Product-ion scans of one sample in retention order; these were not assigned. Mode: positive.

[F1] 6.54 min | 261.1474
DOMINANT (over 70%): [98.9762]
MAJOR (30 to 70%): [141.0076 158.9958 159.9974 201.0879]
MINOR (10 to 30%): [99.9799 140.0010 140.9607 159.0343 177.0426 201.0209 201.0609 244.1437 244.1989]

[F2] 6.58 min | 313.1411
DOMINANT (over 70%): [91.0554 149.0229]
MAJOR (30 to 70%): [205.0872 313.1405]
MINOR (10 to 30%): [296.1912]
TRACE (up to 10%): [121.0255 239.0596 258.9576 296.2311 296.2621]

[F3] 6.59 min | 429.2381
DOMINANT (over 70%): [429.2362]
MINOR (10 to 30%): [383.3315]
TRACE (up to 10%): [88.1100 89.1181 102.1253 165.0898 207.1197 278.9114 341.0153 369.1994 378.7823 393.2525 412.3852]

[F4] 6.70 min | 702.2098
DOMINANT (over 70%): [355.0705 357.0668 371.1036 373.1030 475.0052 595.1345]
MAJOR (30 to 70%): [281.0504 341.0125 356.0728 563.0737 651.1414 667.1728]
MINOR (10 to 30%): [223.0623 299.0747]

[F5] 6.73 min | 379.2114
DOMINANT (over 70%): [214.9551]
MAJOR (30 to 70%): [149.0258 256.9607 258.9652]
MINOR (10 to 30%): [154.9317 172.9419 214.9889 232.9638 276.9703 319.1556 379.2128]
TRACE (up to 10%): [233.0100 318.9956 319.0195]

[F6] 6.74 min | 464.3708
DOMINANT (over 70%): [74.0979 447.1198 447.3385]
MAJOR (30 to 70%): [149.0257 429.0921 429.3819]
MINOR (10 to 30%): [88.1110 177.0746 274.0338 326.9919 342.0227 391.3028 431.0857 447.3760]

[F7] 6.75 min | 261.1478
DOMINANT (over 70%): [98.9748]
MAJOR (30 to 70%): [140.0021 141.0042 159.0375]
MINOR (10 to 30%): [99.9788 157.0087 159.0013 160.0043 160.0385 177.0078]
TRACE (up to 10%): [56.9673 99.0057 141.0451 156.9892]

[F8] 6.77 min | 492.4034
DOMINANT (over 70%): [102.1286]
MAJOR (30 to 70%): [363.1710 475.2979 492.4051]
MINOR (10 to 30%): [307.1087 419.2300]
TRACE (up to 10%): [60.0810 149.0223 251.0493 325.2112]

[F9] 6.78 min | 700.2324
DOMINANT (over 70%): [593.1586 700.2314]
MAJOR (30 to 70%): [355.0691 371.1022]
MINOR (10 to 30%): [267.0009 281.0524 400.9887 415.0355 489.0546 577.1224]
TRACE (up to 10%): [221.0848 503.1065 519.1367 579.5368]

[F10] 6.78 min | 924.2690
DOMINANT (over 70%): [924.2719]
MINOR (10 to 30%): [355.0697 371.1012 429.0877 445.1188 889.2394]
TRACE (up to 10%): [266.9980 281.0510 299.0569 341.0197 359.0302 415.0387 503.1181 519.1352]

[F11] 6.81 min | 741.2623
DOMINANT (over 70%): [741.2554]
MINOR (10 to 30%): [59.0627]
TRACE (up to 10%): [350.3442 351.2007 351.3594 428.8750]

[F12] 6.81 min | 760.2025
DOMINANT (over 70%): [760.1992]
MAJOR (30 to 70%): [355.0692 371.1013]
MINOR (10 to 30%): [429.0874]
TRACE (up to 10%): [207.0340 223.0626 266.9982 281.0504 297.0818 341.0178 445.1184 447.0928 503.1152 653.1136]

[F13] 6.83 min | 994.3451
DOMINANT (over 70%): [994.3415]
MINOR (10 to 30%): [88.1126]
TRACE (up to 10%): [445.1223 874.3132 874.4477 899.1957 932.4241]

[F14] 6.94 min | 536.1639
DOMINANT (over 70%): [281.0510 536.1650]
MAJOR (30 to 70%): [503.1084]
MINOR (10 to 30%): [299.0611 326.9670 341.0183 415.0361 519.1375]
TRACE (up to 10%): [73.0474 147.0644 149.0445 221.0842 223.0635 265.0179]

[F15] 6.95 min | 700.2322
DOMINANT (over 70%): [700.2303]
MAJOR (30 to 70%): [355.0714 371.0996 602.5199]
MINOR (10 to 30%): [281.0534 429.0890 445.1143 580.5316]
TRACE (up to 10%): [223.0636 266.9971 341.0233 445.1375 593.1542 601.5167]

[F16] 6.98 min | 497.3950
DOMINANT (over 70%): [497.3960]
MINOR (10 to 30%): [256.9625 284.1799]
TRACE (up to 10%): [88.1143 89.0648 332.9333 376.9085 441.2148]

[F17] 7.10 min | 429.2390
DOMINANT (over 70%): [429.2424]
TRACE (up to 10%): [88.1117 165.0869 309.0493 369.2011]

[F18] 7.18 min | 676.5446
DOMINANT (over 70%): [676.5359]
MAJOR (30 to 70%): [492.3468]
TRACE (up to 10%): [264.2637 309.2123 334.2348 334.2478 352.2501 541.3917 541.4139 604.4810 674.4218]

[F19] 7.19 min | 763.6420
DOMINANT (over 70%): [184.0731]
MAJOR (30 to 70%): [185.0762]
TRACE (up to 10%): [125.0000 511.3606 761.1497]

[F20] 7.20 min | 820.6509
DOMINANT (over 70%): [762.5971]
MINOR (10 to 30%): [184.0727 820.6473]

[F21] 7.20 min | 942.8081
DOMINANT (over 70%): [534.5226]
MAJOR (30 to 70%): [552.5330]
TRACE (up to 10%): [264.2660 725.4933 784.5833 860.5670 942.7994]

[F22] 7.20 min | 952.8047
DOMINANT (over 70%): [952.8044]
MAJOR (30 to 70%): [676.5416 677.0414]
MINOR (10 to 30%): [401.1917 492.3417 860.7223 860.7657]
TRACE (up to 10%): [492.3721 493.3427 534.5417 541.9139 562.4742 861.7129 861.7426]

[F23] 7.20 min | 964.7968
DOMINANT (over 70%): [574.5116]
MAJOR (30 to 70%): [964.7915]
MINOR (10 to 30%): [413.2673]

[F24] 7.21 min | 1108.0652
DOMINANT (over 70%): [535.5216 536.5295 1108.0739]
MAJOR (30 to 70%): [534.5203 537.5316 553.5294 554.5379 555.5399]
MINOR (10 to 30%): [264.2681 538.5430 552.5354]
TRACE (up to 10%): [266.2753 554.5922 556.5444]

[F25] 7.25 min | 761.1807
DOMINANT (over 70%): [579.5320 580.5360]
MAJOR (30 to 70%): [492.3436]
MINOR (10 to 30%): [184.0736 445.2052 493.3461 604.4002 628.2656 629.2715 638.0964 654.1277 671.3077 715.4542 739.5292]

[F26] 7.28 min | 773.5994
DOMINANT (over 70%): [762.6021]
MAJOR (30 to 70%): [773.5904]
MINOR (10 to 30%): [184.0736 725.5010]
TRACE (up to 10%): [383.3357 492.3407 579.5356 601.5148 667.1744 763.5905]

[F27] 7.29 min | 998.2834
DOMINANT (over 70%): [998.2847]
MINOR (10 to 30%): [355.0687 371.0998 429.0873 445.1201]
TRACE (up to 10%): [223.0617 267.0032 281.0524 341.0174 503.1035 519.1395 725.1694 947.2283 963.2469]

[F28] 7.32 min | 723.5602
DOMINANT (over 70%): [582.5418 723.5612]
MINOR (10 to 30%): [580.5381 581.5403]

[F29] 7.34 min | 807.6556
DOMINANT (over 70%): [579.5336 720.5538]
MAJOR (30 to 70%): [807.6588]
TRACE (up to 10%): [762.6011 763.6071]

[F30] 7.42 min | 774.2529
DOMINANT (over 70%): [774.2495]
MAJOR (30 to 70%): [355.0692 371.1010]
MINOR (10 to 30%): [341.0175 429.0870 445.1191]
TRACE (up to 10%): [223.0632 266.9977 281.0504 297.0813 299.0610 359.0275 503.1065 519.1364]

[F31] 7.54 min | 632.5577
DOMINANT (over 70%): [632.5575]
MAJOR (30 to 70%): [88.1133]
TRACE (up to 10%): [102.1304 242.2871 357.0673 358.0628 568.8124 574.4951 583.4760]

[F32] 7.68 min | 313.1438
DOMINANT (over 70%): [149.0224]
MAJOR (30 to 70%): [91.0554 205.0831]
MINOR (10 to 30%): [296.2245 313.1439]
TRACE (up to 10%): [57.0741 93.0389]

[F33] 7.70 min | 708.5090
DOMINANT (over 70%): [708.5056]
MAJOR (30 to 70%): [663.4529]
MINOR (10 to 30%): [495.2683 551.3288 607.3942]
TRACE (up to 10%): [439.2044 579.5482 593.5214 607.4209]

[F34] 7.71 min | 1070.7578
DOMINANT (over 70%): [663.4504]
MINOR (10 to 30%): [607.3889 680.4770 1070.7574]
TRACE (up to 10%): [551.3299]

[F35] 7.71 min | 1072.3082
DOMINANT (over 70%): [1072.3051]
MINOR (10 to 30%): [355.0693 371.1017 445.1201 1037.2661]
TRACE (up to 10%): [281.0501 341.0173 429.0883 503.1053 519.1382 577.1268 664.4503 665.4603 815.2141]

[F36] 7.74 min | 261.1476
DOMINANT (over 70%): [98.9759]
MINOR (10 to 30%): [99.9796 116.9851 140.0005 141.0054 141.0402 158.9961 159.0319 159.9985 160.0347 201.0260 201.0607 201.0983]
TRACE (up to 10%): [177.0068]

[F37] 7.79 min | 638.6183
DOMINANT (over 70%): [638.6160]
MINOR (10 to 30%): [59.0634 311.2877 603.5159]
TRACE (up to 10%): [88.1115 283.2703 562.5491 603.5317 603.5545 621.5040]

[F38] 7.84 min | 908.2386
DOMINANT (over 70%): [908.2369]
MINOR (10 to 30%): [355.0708 371.1010 445.1206 785.1263 801.1600]
TRACE (up to 10%): [281.0531 297.0810 341.0157 429.0897 534.9715 608.9866 697.0585 891.2133]

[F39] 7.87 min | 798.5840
DOMINANT (over 70%): [391.2832]
MINOR (10 to 30%): [149.0225 798.5873]
TRACE (up to 10%): [113.1327 167.0336 261.1480 279.1585 408.3116 607.5563]

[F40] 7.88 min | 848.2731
DOMINANT (over 70%): [848.2699]
MAJOR (30 to 70%): [371.1020]
MINOR (10 to 30%): [355.0686 429.0860 445.1194]
TRACE (up to 10%): [223.0654 266.9997 281.0500 285.0099 297.0817 341.0156 359.0281 503.1043 519.1420]

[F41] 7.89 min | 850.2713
DOMINANT (over 70%): [850.2670]
MINOR (10 to 30%): [355.0693 371.0985 373.0988]
TRACE (up to 10%): [281.0474 341.0174 356.0719 357.0666 372.1016 429.0856 431.0852 445.1167 446.1200 447.1152]

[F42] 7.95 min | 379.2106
DOMINANT (over 70%): [214.9528]
MINOR (10 to 30%): [149.0228 172.9454 256.9654 257.0022 258.9528 258.9709 275.0093 276.9716]
TRACE (up to 10%): [232.9634 274.9073 274.9764 318.9870 319.2315]

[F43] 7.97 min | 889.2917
DOMINANT (over 70%): [889.2978]
MINOR (10 to 30%): [827.0897]
TRACE (up to 10%): [59.0623 396.3054 722.8671]

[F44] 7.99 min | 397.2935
DOMINANT (over 70%): [173.0411 285.1700]
MAJOR (30 to 70%): [149.0249 150.0219 155.0249 155.0346 380.2057]
MINOR (10 to 30%): [71.0870 101.0570 149.0162 216.9460 256.9574]
TRACE (up to 10%): [274.9706]

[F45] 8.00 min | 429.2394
DOMINANT (over 70%): [429.2379]
MINOR (10 to 30%): [383.3292]
TRACE (up to 10%): [88.1091 164.9522 165.0918 415.9382]

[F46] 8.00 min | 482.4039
DOMINANT (over 70%): [283.1729 482.4007]
MAJOR (30 to 70%): [465.3679]
MINOR (10 to 30%): [177.1096 465.4491]
TRACE (up to 10%): [88.1111 276.0224 378.0086 441.2925]

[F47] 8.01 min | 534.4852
DOMINANT (over 70%): [517.4139]
MAJOR (30 to 70%): [88.1151 330.2167 405.3382 461.3965]
MINOR (10 to 30%): [143.0190 149.0575 179.1062 263.1630 264.2711 331.2149 517.3951]
TRACE (up to 10%): [167.0704 517.4472]

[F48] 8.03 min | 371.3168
DOMINANT (over 70%): [268.9776]
MAJOR (30 to 70%): [371.3217]
MINOR (10 to 30%): [59.0625 101.0634 129.0544 166.9513 194.9585 266.9766 266.9964 268.2611 354.3400 354.3715]
TRACE (up to 10%): [147.0636 241.1782]

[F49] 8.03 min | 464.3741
DOMINANT (over 70%): [74.0984 464.3781]
MAJOR (30 to 70%): [447.1121]
MINOR (10 to 30%): [88.1148 149.0251 223.0608 326.9926 341.0195 343.0331 429.0988 429.3758 431.0702 431.0935 447.3410]

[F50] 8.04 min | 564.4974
DOMINANT (over 70%): [547.4764 564.4977]
MAJOR (30 to 70%): [277.1801 361.1867]
MINOR (10 to 30%): [165.0545 193.1208 221.1141 491.4065 519.4704 519.4861 529.4566 547.4004]
TRACE (up to 10%): [504.2239 547.3767]

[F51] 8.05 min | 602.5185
DOMINANT (over 70%): [602.5169]
MAJOR (30 to 70%): [88.1131]
TRACE (up to 10%): [195.1270 203.0686 212.1183 383.3188 384.3129 441.3854 455.3459 600.7625]

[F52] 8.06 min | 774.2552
DOMINANT (over 70%): [667.1757]
MAJOR (30 to 70%): [651.1419 757.2300 774.2497]
MINOR (10 to 30%): [221.0824 341.0145 355.0758 475.0074 489.0610 563.0655 739.2250]
TRACE (up to 10%): [281.0496 400.9900 474.9909]

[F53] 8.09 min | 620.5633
DOMINANT (over 70%): [620.5577]
MAJOR (30 to 70%): [230.2457]
MINOR (10 to 30%): [88.1122 525.2250 537.2477]
TRACE (up to 10%): [498.8560 525.2079 533.3436 540.4467 579.3307 585.3044]

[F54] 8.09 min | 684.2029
DOMINANT (over 70%): [684.2018]
MAJOR (30 to 70%): [429.0891]
MINOR (10 to 30%): [341.0183 355.0702]
TRACE (up to 10%): [147.0656 207.0321 221.0841 225.0428 266.9980 281.0515 295.1035 359.0287 400.9848 489.0548]

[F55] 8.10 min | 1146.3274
DOMINANT (over 70%): [1146.3182]
MINOR (10 to 30%): [355.0699 371.1010 1111.2836]
TRACE (up to 10%): [221.0844 267.0015 281.0515 299.0621 341.0183 415.0353 429.0906 445.1158 503.1063 519.1370]

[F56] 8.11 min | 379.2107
DOMINANT (over 70%): [214.9534]
MAJOR (30 to 70%): [149.0226 232.9599 256.9640]
MINOR (10 to 30%): [154.9342 172.9429 196.9462 256.9971 258.9620 274.9762 276.9687 318.9714 318.9980]
TRACE (up to 10%): [275.0142]

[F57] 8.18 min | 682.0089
DOMINANT (over 70%): [664.4542]
MAJOR (30 to 70%): [496.2755 608.3948]
MINOR (10 to 30%): [440.2056 551.3278 552.3298 665.4838]
TRACE (up to 10%): [88.1115 103.1292 383.1396 495.2645 496.2514 553.3210 607.3868]

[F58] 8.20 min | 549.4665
DOMINANT (over 70%): [420.3555 476.4180]
MAJOR (30 to 70%): [149.0600 167.0705 419.3519]
MINOR (10 to 30%): [107.0502 150.0630 163.1116 168.0737 475.4149 532.4808]
TRACE (up to 10%): [108.0533 205.1217 219.1740]

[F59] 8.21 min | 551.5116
DOMINANT (over 70%): [478.4232 551.5104]
MAJOR (30 to 70%): [421.3589 422.3607 477.4212]
MINOR (10 to 30%): [149.0597 150.0632 151.0642 168.0738 420.3539 534.4848]
TRACE (up to 10%): [107.0490 108.0527 167.0701]

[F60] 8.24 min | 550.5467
DOMINANT (over 70%): [421.3571 477.4196]
MAJOR (30 to 70%): [149.0597 420.3537]
MINOR (10 to 30%): [107.0504 150.0634 167.0702 168.0735 476.4165 533.4794]
TRACE (up to 10%): [108.0536 151.0653 163.1121 419.3487]

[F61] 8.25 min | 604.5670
DOMINANT (over 70%): [604.5650]
MINOR (10 to 30%): [74.0982]
TRACE (up to 10%): [74.0618 88.1143 89.1176 214.2490 413.2591 441.3199 587.4498]

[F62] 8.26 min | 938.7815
DOMINANT (over 70%): [391.2834]
MAJOR (30 to 70%): [475.4120 548.5015]
MINOR (10 to 30%): [149.0231 419.3505 938.7773]
TRACE (up to 10%): [167.0331 167.0693 261.1486 279.1574 408.3080 531.4774]

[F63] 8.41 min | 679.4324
DOMINANT (over 70%): [511.2382 679.4310]
MAJOR (30 to 70%): [623.3692]
MINOR (10 to 30%): [455.1752 567.3120]
TRACE (up to 10%): [343.0543 399.1160 567.2870 577.3082 577.3290 577.3514 581.5560 619.1628]

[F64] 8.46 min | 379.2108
DOMINANT (over 70%): [214.9550]
MAJOR (30 to 70%): [149.0214 256.9657 258.9616]
MINOR (10 to 30%): [101.0599 172.9443 196.9440 232.9621 258.9420 274.9725 275.0176 276.9514 276.9688 379.2126]

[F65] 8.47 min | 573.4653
DOMINANT (over 70%): [573.4664]
MINOR (10 to 30%): [59.0628]
TRACE (up to 10%): [182.1897 183.1947 404.3495 409.1758 413.2629 435.1973 513.2062 513.4060 538.4993 555.5369 556.4103 556.4388]

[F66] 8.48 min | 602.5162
DOMINANT (over 70%): [602.5181]
MAJOR (30 to 70%): [88.1123]
MINOR (10 to 30%): [483.3671]
TRACE (up to 10%): [88.0769 195.1199 212.1226 384.3278 441.3312 464.9774 567.5605]

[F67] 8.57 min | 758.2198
DOMINANT (over 70%): [758.2194]
MINOR (10 to 30%): [281.0512 341.0178 429.0882 503.1072]
TRACE (up to 10%): [147.0657 207.0324 221.0842 295.1032 299.0615 326.9658 355.0701 359.0279 415.0361]

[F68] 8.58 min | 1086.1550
DOMINANT (over 70%): [1086.1595]
MAJOR (30 to 70%): [965.0312 1053.0958 1069.1304]
MINOR (10 to 30%): [876.9577]
TRACE (up to 10%): [221.0827 534.9720 654.9112 668.9640 742.9709 788.8822 802.9407 831.0355 891.0168]

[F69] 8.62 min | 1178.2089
DOMINANT (over 70%): [1178.2020]
MINOR (10 to 30%): [1055.0990 1129.1235 1143.1742 1161.1761]
TRACE (up to 10%): [221.0845 878.9312 878.9615 952.9692 966.0259 967.0193 1041.0460 1071.1212 1145.1610]

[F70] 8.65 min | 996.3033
DOMINANT (over 70%): [996.3042]
MINOR (10 to 30%): [355.0713 371.1008 429.0891 445.1162]
TRACE (up to 10%): [281.0480 285.0124 297.0856 326.9743 341.0216 359.0319 371.1311 503.1185 519.1426]

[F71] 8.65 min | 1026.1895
DOMINANT (over 70%): [1026.1890]
MAJOR (30 to 70%): [905.0645 993.1304]
MINOR (10 to 30%): [816.9864 1009.1670]
TRACE (up to 10%): [221.0851 400.9873 534.9733 594.9324 608.9907 683.0107 728.9305 742.9725 831.0407]

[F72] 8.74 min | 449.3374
DOMINANT (over 70%): [449.3364]
MAJOR (30 to 70%): [59.0625]

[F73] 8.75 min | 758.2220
DOMINANT (over 70%): [758.2198]
MINOR (10 to 30%): [281.0512 503.1079]
TRACE (up to 10%): [147.0700 149.0457 221.0833 239.0954 299.0636 341.0156 355.0706 415.0317 429.0920 453.5231 741.1845]

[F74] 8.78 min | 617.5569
DOMINANT (over 70%): [617.5549]
MINOR (10 to 30%): [59.0633]
TRACE (up to 10%): [88.1137 102.1292 339.2674 370.3583]

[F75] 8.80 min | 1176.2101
DOMINANT (over 70%): [1053.0959 1069.1273 1176.2085]
MAJOR (30 to 70%): [965.0311]
MINOR (10 to 30%): [876.9566]
TRACE (up to 10%): [668.9553 742.9711 788.8871 802.9467 891.0098 1039.0488 1141.1652 1159.1581 1159.1904]

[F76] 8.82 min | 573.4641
DOMINANT (over 70%): [573.4647]
MINOR (10 to 30%): [59.0630]
TRACE (up to 10%): [182.1888 183.1914 314.2852 383.3640 401.1878 453.0016 467.2068 471.2025 513.1783 513.2327 513.3360 538.5004]

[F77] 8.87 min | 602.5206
DOMINANT (over 70%): [602.5146]
MAJOR (30 to 70%): [88.1126]
TRACE (up to 10%): [212.0939 385.3120 479.1921 483.3442 483.3784]

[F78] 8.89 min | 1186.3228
DOMINANT (over 70%): [1186.3158]
MINOR (10 to 30%): [88.1127 1079.1306 1151.1681]
TRACE (up to 10%): [647.5480 869.9438 974.9800 1063.0586 1063.1138 1080.3596]

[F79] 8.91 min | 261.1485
DOMINANT (over 70%): [98.9767]
MAJOR (30 to 70%): [158.9980 159.9958]
MINOR (10 to 30%): [99.9777 99.9907 140.0055 141.0068 141.0383 160.0432 201.0088]
TRACE (up to 10%): [71.9554 99.0376 159.0102 244.1954]

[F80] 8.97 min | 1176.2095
DOMINANT (over 70%): [1053.1023 1069.1334 1176.2115]
MAJOR (30 to 70%): [965.0294]
MINOR (10 to 30%): [876.9648 1141.1755 1159.1716]
TRACE (up to 10%): [413.2662 668.9459 742.9892 802.9483 891.0093 964.9879 1141.2050]

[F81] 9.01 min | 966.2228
DOMINANT (over 70%): [966.2274]
MAJOR (30 to 70%): [933.1632]
MINOR (10 to 30%): [683.0091 845.1020 949.1931]
TRACE (up to 10%): [221.0866 281.0470 355.0668 460.9494 475.0006 549.0258 757.0090 757.0312 845.0693]

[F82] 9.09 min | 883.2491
DOMINANT (over 70%): [883.2482]
MINOR (10 to 30%): [69.0468]
TRACE (up to 10%): [821.3312]

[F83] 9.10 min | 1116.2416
DOMINANT (over 70%): [993.1328 1009.1667 1116.2424]
MAJOR (30 to 70%): [905.0601]
MINOR (10 to 30%): [816.9895 1099.2134]
TRACE (up to 10%): [221.0857 534.9709 608.9879 683.0031 728.9158 742.9738 831.0426 1081.1898]

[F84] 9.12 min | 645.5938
DOMINANT (over 70%): [645.5940]
MINOR (10 to 30%): [463.3910 627.6246]
TRACE (up to 10%): [57.0720 71.0909 85.1063 98.9850 99.1200 127.1512 183.2096 281.1927 627.5889 628.4823 643.5616]

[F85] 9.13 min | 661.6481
DOMINANT (over 70%): [626.6088]
MINOR (10 to 30%): [661.6472]
TRACE (up to 10%): [346.3358 360.3515]

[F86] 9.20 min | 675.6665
DOMINANT (over 70%): [640.6265]
MAJOR (30 to 70%): [360.3513]
MINOR (10 to 30%): [675.6637]
TRACE (up to 10%): [658.6356]

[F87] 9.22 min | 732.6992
DOMINANT (over 70%): [732.6974]
MINOR (10 to 30%): [88.1128]
TRACE (up to 10%): [74.0984 337.2421 355.2436 645.5832 696.5803 714.3656 714.6035 715.5106 715.5686 730.3924]

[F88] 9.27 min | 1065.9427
DOMINANT (over 70%): [391.2848 640.6281]
MINOR (10 to 30%): [149.0233 675.6652 1065.9390]
TRACE (up to 10%): [167.0341 261.1483 279.1591 360.3521 408.3109 658.6364]

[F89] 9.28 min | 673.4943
DOMINANT (over 70%): [638.6162]
MINOR (10 to 30%): [358.3406]
TRACE (up to 10%): [656.6132 664.6315 664.6624]

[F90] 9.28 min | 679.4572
DOMINANT (over 70%): [644.6389]
MINOR (10 to 30%): [361.3582 641.6282 643.6353]
TRACE (up to 10%): [360.3517 362.3595 363.3631 364.3606 642.6324]

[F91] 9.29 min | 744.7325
DOMINANT (over 70%): [88.1135 640.6224]
MAJOR (30 to 70%): [744.7330]
MINOR (10 to 30%): [87.0549 360.3499]
TRACE (up to 10%): [88.0787 353.3565 354.3615 439.3461]

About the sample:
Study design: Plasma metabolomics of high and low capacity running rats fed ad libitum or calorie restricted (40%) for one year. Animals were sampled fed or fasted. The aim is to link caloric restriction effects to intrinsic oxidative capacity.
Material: lipid standards
Method: reversed phase LC-QTOF
Run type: standard
Study: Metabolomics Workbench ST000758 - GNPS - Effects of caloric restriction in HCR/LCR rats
